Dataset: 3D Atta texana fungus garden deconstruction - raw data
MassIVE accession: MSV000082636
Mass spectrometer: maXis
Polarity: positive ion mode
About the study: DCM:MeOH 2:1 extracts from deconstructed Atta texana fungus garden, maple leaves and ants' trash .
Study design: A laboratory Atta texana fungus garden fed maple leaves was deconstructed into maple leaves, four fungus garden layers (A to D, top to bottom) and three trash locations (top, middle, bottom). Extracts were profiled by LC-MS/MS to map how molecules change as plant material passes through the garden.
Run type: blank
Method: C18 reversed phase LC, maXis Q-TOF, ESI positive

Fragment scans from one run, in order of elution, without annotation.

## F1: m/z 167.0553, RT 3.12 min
104.056 (343) 115.002 (294) 120.079 (441) 120.983 (309) 123.093 (343) 124.090 (441)
130.066 (284) 133.014 (901) 134.963 (304) 151.024 (999)

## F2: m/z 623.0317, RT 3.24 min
287.948 (52) 289.942 (69) 331.954 (120) 351.961 (66) 353.956 (52) 393.971 (229)
395.968 (52) 413.976 (135) 415.972 (132) 455.988 (213) 457.984 (51) 475.994 (237)
477.990 (391) 478.990 (46) 540.006 (953) 541.009 (125) 558.016 (312) 623.033 (999)

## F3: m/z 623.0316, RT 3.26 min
289.944 (56) 331.953 (138) 351.959 (98) 353.958 (47) 373.962 (44) 393.970 (226)
395.966 (41) 413.976 (134) 415.973 (136) 455.987 (195) 457.984 (70) 475.993 (214)
477.990 (374) 478.990 (40) 540.006 (999) 541.009 (127) 558.016 (363) 623.031 (997)

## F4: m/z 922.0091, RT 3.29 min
208.862 (55) 214.932 (50) 223.138 (61) 300.931 (61) 305.125 (68) 319.047 (79)
359.025 (49) 404.135 (47) 444.745 (73) 496.293 (53) 520.664 (59) 622.021 (50)
707.094 (56) 726.093 (60) 737.886 (53) 922.006 (999)

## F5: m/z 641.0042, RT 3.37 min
187.121 (98) 220.981 (98) 244.129 (122) 312.893 (102) 388.914 (143) 403.977 (105)
409.063 (98) 458.053 (102) 469.937 (105) 518.033 (116) 540.013 (136) 602.018 (999)
603.010 (147) 605.309 (102) 622.045 (134) 637.987 (102) 641.003 (193)

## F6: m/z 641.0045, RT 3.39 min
139.080 (133) 142.950 (99) 203.031 (97) 221.086 (130) 224.937 (105) 229.120 (99)
239.085 (108) 398.271 (124) 401.986 (99) 497.075 (123) 521.021 (96) 556.237 (112)
582.023 (150) 597.959 (105) 602.019 (999) 603.021 (218) 622.030 (179)

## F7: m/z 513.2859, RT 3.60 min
120.081 (101) 167.116 (54) 171.147 (175) 195.113 (70) 199.102 (63) 199.144 (161)
217.132 (134) 218.141 (92) 227.106 (153) 245.116 (999) 246.114 (171) 342.184 (119)
358.211 (119) 427.273 (212) 455.262 (380) 456.267 (118) 472.287 (101) 486.263 (74)

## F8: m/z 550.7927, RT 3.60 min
136.071 (163) 155.082 (156) 183.147 (114) 185.094 (84) 213.084 (125) 230.114 (999)
231.113 (111) 235.146 (89) 245.126 (144) 252.129 (106) 261.127 (108) 263.147 (79)
337.220 (280) 361.192 (83) 365.213 (169) 397.978 (76) 399.201 (72) 530.048 (76)

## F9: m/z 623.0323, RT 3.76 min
287.947 (43) 289.941 (62) 331.951 (121) 351.961 (85) 353.954 (60) 393.970 (192)
395.963 (51) 413.977 (145) 415.973 (137) 455.988 (216) 457.985 (66) 475.994 (241)
477.990 (377) 478.989 (42) 540.007 (946) 541.010 (111) 558.016 (323) 623.032 (999)

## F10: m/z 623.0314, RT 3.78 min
287.947 (45) 289.943 (61) 290.927 (42) 331.955 (110) 351.961 (87) 353.956 (48)
373.965 (51) 393.970 (224) 413.978 (131) 415.973 (136) 455.988 (171) 457.985 (59)
475.994 (247) 477.990 (400) 540.006 (999) 541.009 (127) 558.015 (318) 623.031 (876)

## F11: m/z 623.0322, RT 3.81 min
287.946 (44) 289.942 (54) 290.927 (46) 291.940 (40) 331.954 (113) 351.960 (78)
393.969 (204) 413.975 (157) 415.971 (146) 455.986 (191) 457.983 (72) 475.993 (193)
477.988 (397) 540.005 (999) 541.008 (105) 558.016 (318) 559.017 (43) 623.030 (906)

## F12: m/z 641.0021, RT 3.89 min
175.027 (112) 218.856 (132) 232.068 (104) 247.049 (130) 288.991 (118) 297.053 (170)
340.007 (126) 401.289 (142) 412.942 (142) 518.003 (233) 540.020 (349) 578.871 (124)
582.013 (114) 602.022 (999) 603.031 (185) 641.002 (268)

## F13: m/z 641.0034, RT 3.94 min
186.042 (161) 305.148 (194) 383.046 (247) 383.166 (155) 415.004 (164) 441.968 (153)
454.876 (178) 475.975 (186) 483.017 (155) 543.192 (180) 602.020 (999) 603.020 (147)
617.934 (175)

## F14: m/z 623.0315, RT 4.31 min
287.948 (53) 289.944 (58) 291.939 (48) 329.959 (57) 331.954 (135) 351.960 (105)
393.971 (224) 413.977 (150) 415.974 (124) 455.987 (205) 457.985 (71) 475.995 (261)
477.989 (458) 478.990 (50) 540.005 (999) 541.010 (130) 558.017 (345) 623.031 (913)

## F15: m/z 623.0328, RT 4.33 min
289.945 (74) 331.955 (123) 333.949 (54) 351.962 (103) 353.956 (69) 373.965 (53)
393.972 (257) 395.968 (49) 413.978 (167) 415.973 (154) 455.988 (214) 457.984 (73)
475.993 (235) 477.989 (441) 540.006 (999) 541.009 (129) 558.016 (318) 623.032 (913)

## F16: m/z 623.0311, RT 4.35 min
269.938 (61) 287.947 (50) 289.944 (69) 290.930 (59) 331.955 (112) 351.960 (87)
353.957 (54) 393.971 (246) 413.976 (172) 415.973 (145) 455.989 (195) 457.984 (57)
475.994 (233) 477.990 (389) 540.006 (999) 541.011 (106) 558.017 (311) 623.033 (972)

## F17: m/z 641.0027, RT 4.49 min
99.991 (148) 115.962 (200) 167.052 (150) 222.026 (131) 227.017 (158) 273.058 (200)
326.140 (145) 351.082 (150) 357.139 (197) 360.886 (148) 379.307 (155) 455.984 (150)
468.854 (158) 505.000 (150) 522.071 (143) 548.822 (136) 602.014 (999) 637.972 (153)

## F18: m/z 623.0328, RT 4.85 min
287.949 (50) 289.941 (76) 290.928 (48) 331.953 (126) 351.962 (74) 353.953 (52)
393.970 (236) 413.978 (164) 415.971 (135) 455.987 (204) 457.984 (70) 475.992 (253)
477.990 (352) 478.982 (50) 540.006 (999) 541.009 (115) 558.017 (311) 623.032 (930)

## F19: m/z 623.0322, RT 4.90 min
269.936 (53) 289.942 (69) 329.957 (50) 331.953 (132) 351.960 (89) 373.966 (50)
393.970 (237) 413.978 (160) 415.970 (158) 455.988 (220) 457.983 (72) 475.994 (277)
477.990 (411) 478.988 (60) 540.007 (999) 541.008 (127) 558.017 (340) 623.033 (964)

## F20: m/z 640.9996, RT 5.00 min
159.999 (181) 300.986 (151) 317.138 (135) 389.029 (158) 391.012 (146) 400.821 (215)
438.946 (158) 477.990 (146) 503.900 (138) 506.177 (140) 510.991 (217) 563.366 (148)
568.907 (140) 602.017 (999) 603.020 (186) 622.038 (148) 625.370 (143) 641.006 (184)

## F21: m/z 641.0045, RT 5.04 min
233.979 (309) 234.027 (288) 235.122 (319) 261.114 (293) 277.090 (335) 409.981 (324)
423.193 (278) 471.985 (381) 522.999 (309) 582.018 (273) 595.704 (324) 602.014 (999)
603.016 (402) 621.949 (278) 640.998 (613)

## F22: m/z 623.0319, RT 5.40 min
269.938 (67) 287.948 (56) 289.944 (65) 290.928 (57) 331.952 (110) 351.961 (101)
393.970 (258) 413.976 (142) 415.971 (153) 455.986 (210) 457.980 (57) 475.994 (269)
477.989 (448) 540.006 (999) 541.009 (98) 558.016 (354) 559.023 (54) 623.031 (829)

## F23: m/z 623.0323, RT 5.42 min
269.936 (52) 287.947 (82) 289.943 (89) 290.927 (63) 331.953 (131) 333.951 (55)
351.959 (103) 393.971 (301) 413.976 (176) 415.971 (173) 455.986 (244) 457.983 (62)
475.994 (295) 477.989 (457) 540.007 (999) 541.011 (126) 558.016 (368) 623.032 (920)

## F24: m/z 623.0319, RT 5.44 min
269.937 (46) 289.944 (81) 331.953 (120) 351.959 (96) 353.955 (58) 393.969 (230)
395.969 (47) 413.976 (174) 415.970 (158) 455.985 (205) 457.981 (74) 475.992 (182)
477.988 (388) 478.988 (52) 540.004 (999) 541.007 (117) 558.014 (327) 623.031 (871)

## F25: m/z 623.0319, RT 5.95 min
269.935 (53) 287.948 (44) 289.944 (54) 331.953 (137) 351.958 (96) 353.955 (56)
393.971 (215) 413.977 (144) 415.973 (144) 455.987 (228) 457.984 (60) 475.992 (235)
477.988 (396) 540.005 (999) 541.009 (93) 558.016 (328) 559.018 (47) 623.031 (805)

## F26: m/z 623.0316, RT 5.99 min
289.944 (102) 290.926 (60) 329.957 (57) 331.952 (129) 351.959 (110) 353.955 (60)
373.963 (58) 393.971 (250) 413.977 (164) 415.973 (174) 455.988 (223) 457.983 (65)
475.994 (256) 477.989 (390) 540.007 (999) 541.011 (122) 558.017 (396) 623.032 (954)

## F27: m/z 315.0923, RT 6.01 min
105.035 (80) 149.045 (86) 160.009 (67) 199.101 (65) 208.030 (59) 225.042 (508)
226.041 (120) 227.022 (158) 265.017 (113) 266.998 (258) 281.052 (155) 283.029 (814)
284.031 (232) 285.022 (80) 299.063 (999) 300.067 (238) 301.062 (203) 311.045 (70)

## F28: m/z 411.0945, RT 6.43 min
109.070 (30) 153.050 (22) 167.050 (24) 209.130 (22) 224.077 (26) 225.057 (70)
226.046 (52) 227.039 (98) 228.037 (72) 229.026 (21) 239.174 (19) 274.942 (22)
300.053 (22) 301.061 (52) 302.058 (65) 355.999 (24) 392.114 (20) 411.092 (999)

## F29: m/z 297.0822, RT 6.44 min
207.033 (73) 225.043 (344) 226.043 (59) 227.019 (102) 229.001 (46) 247.013 (59)
248.989 (48) 249.989 (25) 265.019 (168) 266.021 (45) 266.999 (625) 268.001 (118)
268.997 (51) 281.050 (252) 282.066 (28) 283.030 (999) 284.030 (294) 285.024 (126)

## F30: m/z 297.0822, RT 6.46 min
207.029 (55) 224.032 (24) 225.041 (281) 226.040 (95) 227.022 (55) 227.040 (53)
247.013 (31) 248.988 (54) 265.020 (218) 266.019 (74) 267.000 (418) 267.999 (90)
268.995 (78) 281.048 (191) 282.049 (30) 283.031 (999) 284.032 (327) 285.025 (114)

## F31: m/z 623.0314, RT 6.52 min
287.948 (47) 289.944 (73) 290.927 (55) 331.954 (130) 333.950 (51) 351.963 (100)
373.965 (47) 393.969 (231) 413.977 (132) 415.971 (131) 455.987 (192) 457.983 (69)
475.992 (274) 477.990 (382) 540.007 (999) 541.008 (122) 558.017 (327) 623.031 (932)

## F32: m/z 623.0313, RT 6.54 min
269.938 (61) 289.943 (84) 290.927 (59) 291.938 (64) 331.953 (139) 351.960 (110)
393.971 (276) 413.976 (171) 415.970 (166) 455.987 (205) 457.980 (74) 475.995 (230)
477.989 (421) 478.990 (61) 540.006 (981) 541.009 (123) 558.016 (365) 623.031 (999)

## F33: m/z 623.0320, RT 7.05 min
269.938 (52) 287.948 (57) 289.943 (73) 331.954 (141) 333.949 (62) 351.960 (78)
353.954 (67) 393.971 (267) 413.976 (133) 415.973 (186) 455.986 (218) 457.981 (70)
475.993 (227) 477.987 (355) 540.006 (999) 541.010 (109) 558.017 (340) 623.031 (839)

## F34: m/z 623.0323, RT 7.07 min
269.936 (57) 289.944 (64) 329.960 (58) 331.952 (132) 333.948 (50) 351.958 (89)
393.973 (260) 413.977 (160) 415.972 (130) 455.988 (196) 457.985 (75) 475.992 (212)
477.991 (344) 478.989 (56) 540.007 (999) 541.007 (115) 558.016 (302) 623.033 (823)

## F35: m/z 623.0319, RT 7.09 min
125.991 (66) 269.936 (59) 289.942 (99) 291.940 (66) 331.952 (117) 351.960 (101)
353.954 (56) 393.971 (270) 413.976 (191) 415.972 (171) 455.987 (228) 457.983 (86)
475.994 (259) 477.990 (419) 540.007 (999) 541.008 (125) 558.018 (385) 623.033 (894)

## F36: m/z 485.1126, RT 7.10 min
167.058 (17) 193.084 (11) 208.032 (13) 223.064 (59) 225.054 (67) 226.051 (24)
227.039 (104) 228.041 (19) 281.050 (12) 283.042 (16) 283.068 (14) 285.043 (16)
287.011 (30) 299.060 (46) 300.064 (55) 301.061 (96) 302.066 (19) 485.115 (999)

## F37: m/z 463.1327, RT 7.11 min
167.055 (89) 207.032 (68) 223.064 (481) 224.064 (89) 225.043 (925) 226.043 (188)
227.036 (73) 281.050 (130) 282.051 (41) 283.033 (69) 285.010 (111) 286.012 (39)
297.080 (26) 299.061 (999) 300.063 (227) 301.060 (121) 303.021 (26) 355.070 (64)

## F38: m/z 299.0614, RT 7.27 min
225.043 (326) 226.043 (71) 227.025 (124) 228.027 (49) 229.001 (36) 248.986 (32)
265.019 (145) 266.021 (52) 266.998 (637) 267.997 (135) 269.001 (110) 270.001 (32)
281.049 (172) 282.050 (48) 283.030 (772) 284.031 (147) 285.019 (92) 299.063 (999)

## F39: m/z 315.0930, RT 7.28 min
225.043 (808) 226.043 (161) 227.024 (137) 247.012 (63) 248.987 (78) 265.019 (153)
266.023 (77) 266.998 (728) 267.998 (226) 268.996 (153) 281.050 (131) 282.051 (55)
283.030 (999) 284.030 (308) 285.029 (197) 299.061 (695) 300.061 (304) 301.058 (135)

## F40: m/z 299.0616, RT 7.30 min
207.032 (43) 223.025 (93) 225.042 (393) 226.045 (69) 227.027 (123) 228.033 (54)
247.010 (42) 248.988 (46) 265.018 (171) 267.001 (774) 268.001 (179) 268.999 (168)
281.049 (258) 282.052 (61) 283.030 (875) 284.031 (326) 285.028 (299) 299.063 (999)

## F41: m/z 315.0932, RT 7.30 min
223.030 (59) 225.042 (719) 226.043 (212) 227.023 (158) 229.014 (64) 248.993 (64)
265.018 (148) 266.022 (59) 266.999 (757) 267.998 (248) 268.995 (114) 281.051 (133)
283.031 (999) 284.033 (387) 285.025 (406) 299.060 (628) 300.063 (187) 301.059 (122)

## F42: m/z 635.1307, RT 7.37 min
191.151 (76) 198.025 (68) 205.054 (60) 223.064 (125) 225.060 (100) 226.065 (78)
281.042 (82) 285.010 (70) 293.168 (65) 299.065 (229) 300.045 (68) 301.057 (225)
343.000 (74) 356.075 (95) 357.068 (95) 358.067 (68) 633.445 (245) 635.128 (999)

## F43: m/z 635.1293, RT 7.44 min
212.233 (21) 219.006 (19) 225.047 (27) 252.271 (18) 287.011 (46) 299.060 (56)
301.059 (57) 342.011 (18) 355.073 (27) 356.064 (25) 357.068 (71) 358.075 (28)
360.022 (29) 431.088 (24) 509.041 (25) 577.092 (37) 633.144 (42) 635.128 (999)

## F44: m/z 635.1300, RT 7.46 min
113.088 (55) 147.999 (54) 223.063 (96) 225.061 (33) 226.073 (36) 265.114 (33)
285.006 (55) 299.061 (193) 301.069 (88) 353.132 (57) 357.067 (96) 358.071 (81)
363.034 (34) 376.075 (48) 408.932 (35) 469.321 (46) 577.108 (47) 635.127 (999)

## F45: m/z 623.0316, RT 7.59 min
269.938 (79) 289.944 (96) 290.927 (60) 329.957 (69) 331.953 (144) 351.960 (95)
353.960 (69) 393.972 (294) 413.980 (161) 415.974 (174) 455.988 (227) 457.984 (68)
475.994 (253) 477.990 (410) 540.007 (999) 541.010 (122) 558.018 (377) 623.034 (806)

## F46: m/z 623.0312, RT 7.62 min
269.938 (75) 289.942 (93) 329.957 (62) 331.954 (154) 351.960 (124) 373.963 (55)
393.972 (252) 413.978 (140) 415.973 (148) 455.988 (239) 457.983 (69) 475.994 (273)
477.989 (410) 478.989 (58) 540.007 (999) 541.008 (127) 558.016 (374) 623.035 (838)

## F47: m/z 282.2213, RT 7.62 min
109.063 (66) 134.095 (389) 193.088 (74) 196.109 (61) 201.081 (89) 211.131 (101)
219.211 (74) 236.881 (56) 239.087 (55) 240.264 (81) 257.135 (74) 257.188 (63)
280.257 (54) 282.223 (999)

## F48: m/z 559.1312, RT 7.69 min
223.062 (82) 224.064 (56) 225.046 (83) 226.045 (34) 227.040 (61) 285.009 (50)
286.012 (35) 287.006 (60) 299.063 (58) 300.061 (47) 301.059 (90) 302.062 (31)
355.070 (32) 356.069 (40) 357.068 (108) 358.066 (49) 359.067 (24) 559.131 (999)

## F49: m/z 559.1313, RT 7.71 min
223.064 (69) 224.064 (42) 225.056 (74) 226.044 (39) 227.040 (66) 285.010 (46)
286.011 (24) 287.008 (44) 288.008 (20) 299.062 (64) 300.062 (38) 301.059 (91)
302.061 (27) 355.069 (31) 356.070 (32) 357.068 (92) 358.068 (43) 559.131 (999)

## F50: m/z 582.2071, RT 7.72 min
149.044 (152) 167.056 (399) 223.063 (550) 225.041 (458) 226.046 (150) 239.094 (130)
281.051 (242) 285.011 (454) 299.060 (999) 300.065 (331) 301.057 (401) 344.977 (130)
345.970 (137) 355.067 (575) 356.073 (316) 357.066 (222) 359.023 (145) 373.076 (135)

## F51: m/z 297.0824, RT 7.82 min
207.033 (26) 223.022 (18) 225.042 (267) 226.041 (54) 227.024 (59) 229.001 (33)
238.976 (15) 248.987 (49) 265.019 (140) 266.021 (28) 266.999 (491) 268.000 (133)
268.994 (93) 281.050 (255) 282.053 (53) 283.030 (999) 284.031 (277) 285.027 (157)

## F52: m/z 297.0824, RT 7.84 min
207.031 (27) 225.041 (346) 226.043 (64) 227.023 (47) 229.003 (35) 247.013 (35)
248.991 (86) 249.992 (26) 265.019 (132) 266.017 (24) 266.998 (549) 267.999 (108)
268.995 (70) 281.052 (164) 282.051 (82) 283.030 (999) 284.029 (223) 285.026 (106)

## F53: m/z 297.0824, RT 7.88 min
99.047 (135) 151.069 (110) 163.112 (117) 184.089 (147) 200.076 (104) 201.129 (95)
225.044 (562) 226.052 (134) 265.023 (321) 266.995 (778) 267.994 (166) 268.997 (181)
277.216 (92) 281.053 (355) 283.035 (999) 284.032 (348) 285.031 (305) 295.155 (90)

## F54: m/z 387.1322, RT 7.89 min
147.065 (55) 149.044 (235) 150.044 (25) 165.076 (29) 167.055 (999) 168.056 (110)
169.053 (40) 225.044 (80) 226.044 (18) 265.020 (20) 266.999 (43) 281.049 (102)
283.031 (172) 284.029 (35) 285.022 (35) 299.061 (782) 300.062 (178) 301.060 (99)

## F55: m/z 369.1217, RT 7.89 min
147.065 (64) 149.045 (201) 150.042 (18) 167.056 (999) 168.056 (120) 169.053 (54)
190.070 (19) 225.043 (114) 227.022 (40) 265.019 (61) 266.999 (52) 281.051 (119)
283.029 (248) 284.033 (56) 285.023 (31) 299.061 (775) 300.061 (173) 301.059 (92)

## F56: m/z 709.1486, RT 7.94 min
223.064 (149) 224.068 (23) 225.040 (46) 299.068 (39) 300.058 (29) 301.057 (50)
302.058 (24) 355.070 (121) 356.070 (82) 357.070 (102) 358.072 (32) 360.025 (27)
361.032 (22) 374.083 (30) 432.082 (23) 495.251 (29) 551.329 (27) 709.149 (999)

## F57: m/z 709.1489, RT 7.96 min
97.104 (36) 223.066 (52) 225.044 (54) 225.059 (64) 227.044 (42) 286.010 (40)
299.062 (91) 300.056 (43) 301.060 (82) 355.078 (76) 356.073 (64) 357.070 (93)
359.024 (90) 359.076 (36) 360.030 (68) 431.082 (66) 495.264 (36) 709.148 (999)

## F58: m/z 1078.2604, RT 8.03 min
167.053 (152) 223.057 (215) 299.063 (142) 355.070 (616) 356.071 (530) 357.064 (435)
358.064 (116) 359.029 (201) 360.029 (98) 361.022 (220) 371.102 (228) 372.103 (192)
373.098 (219) 374.080 (203) 429.081 (120) 432.091 (110) 445.122 (127) 1078.267 (999)

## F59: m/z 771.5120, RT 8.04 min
97.107 (47) 123.117 (46) 149.136 (49) 152.116 (58) 176.065 (92) 176.993 (70)
184.073 (692) 195.003 (999) 198.975 (41) 218.011 (44) 235.099 (44) 261.227 (43)
345.282 (39) 577.516 (204) 579.514 (54) 599.484 (39) 601.513 (39) 769.511 (78)

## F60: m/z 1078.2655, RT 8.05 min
167.053 (253) 299.061 (352) 300.066 (192) 301.057 (123) 355.074 (455) 356.075 (434)
357.068 (379) 359.031 (353) 361.038 (184) 371.101 (299) 372.102 (335) 373.105 (232)
374.090 (154) 429.088 (157) 430.085 (260) 431.098 (129) 433.087 (123) 1078.268 (999)

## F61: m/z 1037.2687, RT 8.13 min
225.042 (315) 226.049 (177) 239.094 (999) 240.094 (248) 281.051 (150) 285.008 (138)
299.059 (857) 301.059 (160) 355.067 (844) 356.069 (434) 357.064 (299) 359.027 (613)
360.021 (161) 361.024 (129) 373.084 (163) 415.036 (195) 416.035 (204) 429.089 (517)

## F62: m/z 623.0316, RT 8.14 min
125.993 (64) 289.943 (82) 329.958 (64) 331.953 (113) 351.963 (111) 391.978 (57)
393.972 (260) 395.968 (57) 413.978 (182) 415.973 (135) 455.988 (239) 457.984 (58)
475.993 (254) 477.990 (443) 540.007 (999) 541.008 (148) 558.018 (387) 623.032 (871)

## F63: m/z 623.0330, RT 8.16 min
289.944 (56) 290.926 (60) 331.953 (123) 333.950 (53) 349.964 (69) 351.960 (113)
393.971 (230) 413.978 (134) 415.974 (129) 455.988 (242) 457.986 (95) 475.994 (244)
477.989 (394) 478.987 (53) 540.007 (999) 541.010 (111) 558.016 (330) 623.033 (902)

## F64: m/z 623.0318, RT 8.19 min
287.950 (68) 289.944 (51) 290.926 (60) 329.962 (60) 331.953 (116) 351.963 (84)
373.966 (49) 393.971 (257) 413.976 (151) 415.973 (166) 455.986 (179) 475.995 (207)
477.991 (330) 478.985 (50) 540.007 (999) 541.008 (139) 558.018 (287) 623.032 (844)

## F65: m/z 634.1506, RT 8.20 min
223.063 (42) 224.065 (29) 225.058 (48) 227.039 (24) 285.010 (22) 286.010 (33)
287.007 (45) 299.062 (29) 300.062 (41) 301.061 (61) 302.061 (27) 355.070 (24)
356.070 (55) 357.067 (91) 358.069 (64) 359.065 (33) 361.025 (32) 634.150 (999)

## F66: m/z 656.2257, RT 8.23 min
167.055 (467) 223.064 (339) 224.064 (113) 225.042 (408) 239.095 (267) 281.051 (195)
285.008 (433) 286.015 (132) 297.093 (106) 299.063 (492) 300.062 (138) 303.020 (156)
355.070 (999) 356.069 (356) 357.066 (155) 359.032 (267) 360.024 (123) 429.097 (124)

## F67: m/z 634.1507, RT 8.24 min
167.054 (186) 168.058 (93) 169.053 (77) 223.062 (53) 225.053 (106) 227.039 (57)
287.006 (125) 288.009 (58) 299.056 (59) 300.057 (85) 301.061 (86) 355.073 (78)
356.075 (90) 357.069 (134) 358.069 (121) 359.061 (61) 362.027 (62) 634.151 (999)

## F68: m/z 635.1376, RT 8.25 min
111.047 (22) 149.040 (33) 168.056 (20) 225.047 (29) 226.051 (33) 283.279 (18)
287.003 (34) 289.011 (23) 301.063 (21) 306.275 (19) 359.060 (39) 361.031 (33)
363.024 (25) 448.719 (18) 633.150 (999) 633.456 (18) 633.624 (18) 635.145 (473)

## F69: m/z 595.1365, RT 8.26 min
147.063 (128) 149.047 (203) 167.055 (999) 168.055 (275) 225.042 (111) 239.094 (318)
240.094 (157) 281.049 (117) 285.007 (165) 299.061 (450) 301.060 (131) 344.004 (89)
355.068 (180) 356.067 (95) 357.075 (84) 400.988 (133) 418.996 (360) 420.986 (84)

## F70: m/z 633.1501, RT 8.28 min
149.039 (56) 223.061 (131) 225.061 (209) 227.038 (177) 285.008 (84) 286.011 (85)
287.012 (65) 299.060 (130) 300.064 (108) 301.056 (409) 305.016 (60) 355.071 (145)
356.066 (204) 357.070 (421) 358.065 (125) 361.027 (132) 631.139 (55) 633.153 (999)

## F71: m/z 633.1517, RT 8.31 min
223.064 (205) 224.065 (159) 225.041 (172) 225.060 (126) 283.059 (81) 285.007 (130)
286.019 (106) 299.061 (108) 300.064 (89) 344.021 (94) 355.069 (130) 356.063 (108)
357.061 (234) 359.052 (82) 360.039 (79) 373.086 (90) 375.081 (80) 633.147 (999)

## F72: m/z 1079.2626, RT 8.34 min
167.055 (115) 299.061 (143) 300.057 (107) 301.060 (242) 355.070 (351) 356.070 (245)
357.063 (420) 358.068 (252) 359.030 (202) 360.030 (121) 361.024 (104) 372.097 (168)
373.090 (203) 431.091 (102) 432.091 (143) 447.119 (97) 1077.265 (999) 1079.259 (906)

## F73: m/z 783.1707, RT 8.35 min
184.073 (360) 223.063 (165) 225.048 (111) 226.037 (71) 285.006 (51) 299.059 (200)
300.060 (95) 355.070 (195) 356.071 (188) 357.068 (104) 358.057 (68) 359.026 (110)
362.032 (70) 372.095 (53) 375.080 (74) 430.085 (51) 577.522 (64) 783.165 (999)

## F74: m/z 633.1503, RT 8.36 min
150.099 (56) 165.106 (72) 224.062 (87) 225.044 (80) 225.071 (71) 226.067 (75)
227.045 (55) 285.014 (108) 289.056 (55) 299.062 (66) 300.072 (61) 301.060 (112)
355.068 (125) 357.066 (107) 358.075 (59) 377.286 (55) 631.143 (55) 633.151 (999)
